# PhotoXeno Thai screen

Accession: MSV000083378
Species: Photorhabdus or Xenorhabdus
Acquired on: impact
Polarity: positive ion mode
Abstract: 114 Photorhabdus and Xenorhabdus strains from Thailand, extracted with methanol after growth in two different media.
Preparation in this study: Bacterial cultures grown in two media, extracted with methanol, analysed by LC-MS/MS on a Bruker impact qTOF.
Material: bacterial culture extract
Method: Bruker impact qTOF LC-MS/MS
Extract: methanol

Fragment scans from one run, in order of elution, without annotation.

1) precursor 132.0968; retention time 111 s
102.0450 508
103.0547 999
105.0437 406
107.0604 440
117.0556 372

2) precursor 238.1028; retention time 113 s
103.0532 22
105.0692 42
107.0488 71
109.0641 25
115.0532 52
117.0568 96
121.0645 23
122.0716 22
130.0649 31
132.0802 251
133.0824 48
134.0961 26
136.0524 25
145.0612 37
146.0591 35
147.0678 33
148.0753 23
150.0679 51
151.0753 64
159.0690 21
160.0758 550
161.0817 105
162.0539 42
162.0898 29
163.0759 30
165.0911 99
175.0636 93
176.0704 225
177.0780 141
178.0816 28
190.0857 122
192.1019 999
193.1057 104
194.1133 34

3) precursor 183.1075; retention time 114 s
95.0313 37
95.0478 39
95.0674 27
95.9732 20
96.0457 31
97.9668 100
101.0024 44
102.0055 21
102.0450 46
103.0533 498
104.0555 28
105.0427 73
105.0575 35
105.0692 50
106.0635 22
108.0432 25
109.0735 21
114.0001 21
115.0536 50
117.0561 37
118.0654 108
118.9423 44
120.0802 679
121.0819 53
122.0589 67
122.0958 999
123.0996 69
124.0384 105
131.0506 80
133.0758 29
134.0959 21
135.0919 31
139.1236 40
142.1575 23
147.0936 41
148.0756 43

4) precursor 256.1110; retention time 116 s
95.0595 555
96.0436 224
97.0752 192
98.0580 400
100.0746 432
102.9283 999
103.0533 200
104.0506 306
106.0647 241
108.0783 563
110.0700 241
120.0804 628
120.9392 347
122.0573 298
126.0935 314
127.0860 298
128.0706 192
130.0481 216
130.9333 196
134.0960 314
134.9190 261
134.9553 424
135.0891 257
139.0289 241
143.9575 677
148.0667 224
151.0853 196
154.0959 269
165.0551 298
165.0731 220
175.0341 379
178.9468 257
182.0795 265
184.0757 208
188.1498 257
242.1297 236

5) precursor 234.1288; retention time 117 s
98.0225 623
98.0578 159
99.0793 134
103.0512 113
105.0680 136
109.0638 848
110.0603 200
112.0851 181
117.0565 132
117.0676 130
118.9230 117
130.0658 176
132.0801 285
133.0059 123
136.9839 140
138.0911 500
139.0925 236
142.9920 251
144.1111 123
146.0588 240
147.0694 128
150.0681 125
160.0768 805
161.0031 119
161.0832 200
165.0921 113
175.0633 701
176.0706 219
177.0789 232
190.0863 449
192.1015 999
193.1064 106
198.1127 213
202.0771 155
203.0827 140
205.0984 121

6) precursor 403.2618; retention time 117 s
98.0822 138
99.0905 637
100.0748 297
100.0917 63
104.0532 43
110.0948 41
122.0800 41
124.0844 53
125.0688 55
125.1049 80
126.1013 46
127.0845 47
128.1062 638
129.1107 52
131.0467 42
134.9762 66
141.1136 73
142.0968 235
153.1017 256
156.1017 443
157.1055 55
167.1285 48
170.1288 280
171.1322 44
195.1235 153
203.0418 44
212.1484 52
213.1360 77
227.1393 50
325.2229 294
326.2284 72
367.2454 581
368.2471 77
385.2559 999
386.2578 230
403.2646 169

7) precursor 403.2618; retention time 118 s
97.0756 40
98.0828 81
99.0905 610
100.0747 248
102.0527 31
110.0588 26
114.1005 40
124.0862 93
125.0700 55
125.1056 61
128.1069 488
129.1096 56
134.0971 30
134.9781 27
141.1116 90
142.0974 262
152.9459 26
153.1017 113
156.1010 393
166.0983 35
170.1285 325
171.1307 57
173.1224 29
195.1241 261
203.0401 30
212.1486 33
213.1344 71
227.1396 56
325.2229 246
326.2227 62
367.2451 538
368.2471 107
385.2556 999
385.3218 45
386.2574 176
403.2656 182

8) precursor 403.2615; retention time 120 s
97.0758 87
98.0829 128
99.0905 649
100.0748 238
100.0943 34
101.0767 33
110.0971 37
124.0862 40
125.1057 49
128.1063 579
129.1072 33
134.9767 37
141.1132 80
142.0968 196
151.0977 31
153.1020 196
154.1061 24
156.1007 365
157.1028 30
170.1286 326
171.1117 51
171.1312 42
178.0959 32
195.1234 184
209.1284 25
213.1351 82
227.1379 91
228.1431 28
325.2226 327
326.2251 65
367.2450 639
368.2475 74
385.2553 999
386.2583 222
387.2622 37
403.2650 172

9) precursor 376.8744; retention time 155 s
109.0748 282
110.0704 186
112.0864 465
115.0856 776
126.1033 456
127.0884 346
129.1020 404
130.0489 273
133.0610 999
138.0649 520
141.0657 308
143.0835 320
143.1177 828
145.0972 224
154.0976 226
155.0150 177
155.0842 186
170.0917 206
171.1129 369
173.0903 302
193.1125 192
203.0844 183
212.1369 241
230.1124 235
230.1326 253
303.1007 488
312.1940 174
319.6969 250
320.1722 502
320.6720 226
334.1858 270
341.6894 380
342.2194 192
355.2143 229
355.6957 250
356.1875 212

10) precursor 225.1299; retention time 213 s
95.0302 29
95.0604 78
96.0447 26
97.0751 102
98.0781 47
100.9307 27
103.0529 48
105.0436 297
105.0688 29
107.0483 507
108.0522 44
110.0956 38
112.0377 27
114.1017 147
117.0558 29
118.0644 59
120.0798 234
122.0956 999
123.0985 76
124.0390 125
125.0703 49
128.0698 53
128.9464 28
129.1036 27
134.0957 50
134.9558 52
139.1216 36
147.0911 153
148.0751 29
164.1204 56
165.0542 40
181.0972 27
181.1446 176
182.1491 28
190.0976 121
225.1336 57

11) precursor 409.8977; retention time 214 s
115.0862 83
128.1050 90
133.0588 227
134.0261 82
143.1174 100
156.1018 135
171.1496 785
172.1511 82
199.1434 477
227.1023 75
349.6780 225
350.1752 106
350.6792 88
355.6895 112
371.2092 88
375.8766 741
376.2098 315
376.8767 73
381.8849 79
382.2206 85
389.8930 76
394.2034 74
402.2301 87
404.2282 999
404.8969 296
405.2273 95
406.2217 249
406.7231 175
409.9017 326

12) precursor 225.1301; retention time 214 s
95.0579 44
97.0755 82
103.0527 75
105.0443 293
105.0697 24
106.0649 27
107.0484 226
108.0519 25
114.1020 168
120.0805 218
121.0853 43
122.0959 999
123.0984 75
124.0387 178
125.0699 29
128.0689 42
130.0648 26
131.0501 33
134.0970 21
134.9559 28
139.1241 41
147.0914 152
148.0742 48
164.1186 65
165.1017 48
179.1506 22
181.0964 22
181.1445 153
182.1528 22
190.0971 127
